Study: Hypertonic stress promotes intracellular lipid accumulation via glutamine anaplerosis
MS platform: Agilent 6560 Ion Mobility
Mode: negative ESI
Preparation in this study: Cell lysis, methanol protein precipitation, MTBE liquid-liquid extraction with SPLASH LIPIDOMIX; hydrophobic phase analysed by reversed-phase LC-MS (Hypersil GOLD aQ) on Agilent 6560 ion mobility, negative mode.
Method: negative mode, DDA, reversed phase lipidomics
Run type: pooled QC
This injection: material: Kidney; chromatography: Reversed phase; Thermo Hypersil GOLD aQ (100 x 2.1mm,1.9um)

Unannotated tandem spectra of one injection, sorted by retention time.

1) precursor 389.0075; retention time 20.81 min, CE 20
strong (>30%): 112.983 120.993 154.993 159.068 168.990 185.072 201.032 214.992 216.016 245.006 284.975 328.989 348.982 369.008

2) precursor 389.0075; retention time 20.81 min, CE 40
strong (>30%): 128.994 145.026 204.990 244.987 256.979 264.987 266.986 278.981 280.983 290.994 293.995 304.283 338.177
medium (5-30%): 340.976

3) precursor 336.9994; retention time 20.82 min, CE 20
strong (>30%): 116.996 173.003 181.020 194.987 249.012 275.162 297.014 316.971
medium (5-30%): 105.014 222.987 231.025 233.186 268.976 296.948

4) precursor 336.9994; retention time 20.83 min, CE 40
strong (>30%): 152.997 164.991 242.982 266.992
medium (5-30%): 134.150 143.822 201.131 211.933 217.234 227.052 259.718 277.268 302.079 324.788

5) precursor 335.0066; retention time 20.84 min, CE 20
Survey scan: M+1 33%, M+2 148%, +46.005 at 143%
strong (>30%): 118.996 139.030 154.991 166.989 188.010 202.986 204.989 207.005 235.000 314.982
medium (5-30%): 205.009 208.775 246.992 256.976

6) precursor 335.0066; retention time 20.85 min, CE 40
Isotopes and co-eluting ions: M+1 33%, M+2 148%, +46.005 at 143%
strong (>30%): 116.988 140.994 142.993 178.989 202.966 202.989 216.989 244.986
medium (5-30%): 102.018 150.025 163.069 257.941 285.340 310.911

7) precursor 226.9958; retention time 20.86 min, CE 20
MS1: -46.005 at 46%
strong (>30%): 107.008 114.996 116.997 147.068 178.992
medium (5-30%): 106.879 147.026 183.084
weak (<5%): 210.244

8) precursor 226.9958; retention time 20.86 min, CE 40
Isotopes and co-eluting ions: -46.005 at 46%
strong (>30%): 103.955 110.130 126.011 131.881 140.141 145.814 147.143 153.826 155.092 159.070 163.166 163.863 219.798 224.211

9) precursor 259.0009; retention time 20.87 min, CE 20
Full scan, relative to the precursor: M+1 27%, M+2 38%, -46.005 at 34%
strong (>30%): 121.065 148.987 175.021 218.991 219.016 241.170 247.009
medium (5-30%): 134.985 219.046 254.866
weak (<5%): 144.913 173.215 205.019 205.054

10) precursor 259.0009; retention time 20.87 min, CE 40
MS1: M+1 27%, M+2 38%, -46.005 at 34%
strong (>30%): 143.002
medium (5-30%): 100.137 154.050 167.920 174.953 179.941 200.765 212.245 221.145 221.937 236.756 255.139
weak (<5%): 114.073 140.160

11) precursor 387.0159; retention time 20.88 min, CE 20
strong (>30%): 131.021 155.069 167.004 211.900 222.996 224.978 243.002 256.985 263.013 279.002 289.009 294.995 306.981 307.012

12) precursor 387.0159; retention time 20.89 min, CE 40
strong (>30%): 113.061 116.995 140.997 202.992 205.006 223.003 228.990 230.988 238.987 268.984 322.325
medium (5-30%): 193.089 259.027 315.188

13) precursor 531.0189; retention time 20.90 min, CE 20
strong (>30%): 118.990 143.012 145.009 227.047 256.981 269.137 299.004 346.999 361.004 367.005 390.990 447.002 450.996 469.443

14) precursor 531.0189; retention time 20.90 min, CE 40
strong (>30%): 222.977 240.991 254.980 273.001 276.991 278.986 322.984 328.976 346.986 361.983 362.982 366.994 390.990 410.990

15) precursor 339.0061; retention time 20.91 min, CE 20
strong (>30%): 166.990 183.016 212.992 222.984 237.187 246.999 278.970 298.996
medium (5-30%): 178.145 204.985 216.261 228.206 279.017 339.010

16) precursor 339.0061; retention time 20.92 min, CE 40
strong (>30%): 114.996 116.991 143.010 183.013 187.001 287.120 290.987
medium (5-30%): 173.966 191.145 191.987 202.993 298.891 309.083 324.287

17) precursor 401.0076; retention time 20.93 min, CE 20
strong (>30%): 217.004 227.043 237.986 254.990 256.994 265.143 276.991 300.995 321.021 339.260 340.962 381.043 383.176 383.313

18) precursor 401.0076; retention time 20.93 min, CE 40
strong (>30%): 116.994 142.993 146.983 161.000 190.988 217.008 234.979 244.989 252.001 252.983 253.005 272.995 276.991 290.991

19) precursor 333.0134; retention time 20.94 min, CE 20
strong (>30%): 132.987 139.002 152.997 181.881 188.965 197.149 236.727 264.990 272.990 292.997 312.986
medium (5-30%): 180.988 290.986 314.238

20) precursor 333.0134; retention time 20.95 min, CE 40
strong (>30%): 128.993 142.978 164.994 178.985 197.153 216.984 244.990 252.986 329.928
medium (5-30%): 119.053 127.850 196.150 245.311 260.126

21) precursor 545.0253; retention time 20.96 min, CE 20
strong (>30%): 127.074 170.989 173.043 200.998 210.994 223.001 257.043 305.005 340.996 361.086 380.978 401.066 418.981 426.984

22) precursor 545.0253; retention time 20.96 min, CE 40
strong (>30%): 137.094 168.999 198.981 264.986 282.984 287.005 291.009 300.990 314.942 314.987 317.004 321.819 340.975 390.985

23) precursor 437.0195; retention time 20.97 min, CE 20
strong (>30%): 227.008 244.976 250.995 262.969 272.991 287.094 332.973 335.061 336.990 337.999 344.992 377.009 391.187 417.016

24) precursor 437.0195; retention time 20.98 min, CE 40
strong (>30%): 228.991 252.989
medium (5-30%): 123.081 185.021 197.249 202.992 207.006 224.994 228.007 252.918 271.002 271.987 308.973 352.997

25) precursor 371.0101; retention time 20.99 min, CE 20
strong (>30%): 109.064 154.991 194.989 203.012 204.996 213.022 216.983 219.015 238.029 247.003 265.142 325.187 353.311
medium (5-30%): 279.978

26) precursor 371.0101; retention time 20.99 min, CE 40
strong (>30%): 104.995 132.988 140.997 146.983 164.996 246.984
medium (5-30%): 137.001 205.177 214.994 224.790 233.986 245.085 256.986 266.985

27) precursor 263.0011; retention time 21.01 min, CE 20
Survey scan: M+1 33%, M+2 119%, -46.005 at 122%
strong (>30%): 156.993 166.991 178.783 183.002 202.989 222.980 222.998
medium (5-30%): 144.820 202.063 223.041
weak (<5%): 167.101 203.018 223.057 250.969

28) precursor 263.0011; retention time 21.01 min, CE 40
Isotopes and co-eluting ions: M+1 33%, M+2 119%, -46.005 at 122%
strong (>30%): 106.143 122.869 164.822 172.853 226.011
medium (5-30%): 113.013 130.916 141.055 172.785 215.934 223.930 226.204 226.951 249.226

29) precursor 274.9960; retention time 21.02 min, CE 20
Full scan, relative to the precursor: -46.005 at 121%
strong (>30%): 142.995 206.987 214.990 247.993
medium (5-30%): 167.008 170.008 179.042 205.055 254.988 265.221
weak (<5%): 109.915 121.042 244.800 270.113

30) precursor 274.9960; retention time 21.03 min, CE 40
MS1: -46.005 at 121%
strong (>30%): 116.991 118.992 123.005 176.972
medium (5-30%): 111.033 141.844 149.141 152.106 152.991 196.805 216.107 237.072 244.033 250.847
